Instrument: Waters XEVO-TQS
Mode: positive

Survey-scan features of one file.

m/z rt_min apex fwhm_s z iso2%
714.854 0.17 3.1e7 31 - -
714.598 0.19 2.9e7 8 - -
327.266 0.19 2.8e7 11 - -
714.726 0.21 3.1e7 9 - -
834.418 0.25 2.7e7 14 - -
362.666 0.29 3.2e7 7 - -
715.046 0.29 3.1e7 16 - -
240.330 0.30 3.0e7 9 - -
686.691 0.40 3.2e7 17 - -
240.074 0.42 3.0e7 27 - -
487.685 0.42 3.0e7 30 - -
834.354 0.44 2.9e7 16 - -
536.013 0.48 2.7e7 17 - -
714.790 0.50 3.1e7 27 - -
240.010 0.50 2.8e7 17 - -
714.918 0.51 3.2e7 50 - -
535.821 0.51 2.7e7 10 - -
714.726 0.53 2.9e7 48 - -
240.138 0.61 3.1e7 6 - -
240.202 0.61 2.9e7 15 - -
709.221 0.63 3.4e7 15 - -
515.850 0.65 2.7e7 19 - -
760.555 0.67 2.9e7 15 - -
760.811 0.67 2.9e7 14 - -
686.819 0.67 2.8e7 34 - -
535.949 0.72 2.9e7 9 - -
751.082 0.74 3.0e7 32 - -
686.691 0.76 2.8e7 15 - -
240.266 0.78 3.0e7 40 - -
240.138 0.78 3.0e7 7 - -
686.883 0.78 2.9e7 11 - -
362.666 0.80 2.8e7 13 - -
240.074 0.86 3.1e7 13 - -
535.885 0.86 2.8e7 11 - -
327.266 0.88 3.4e7 31 - -
760.491 0.88 3.1e7 54 - -
714.662 0.89 3.2e7 25 - -
240.138 0.95 2.8e7 8 - -
834.290 0.97 3.0e7 25 - -
750.698 0.99 3.0e7 7 - -
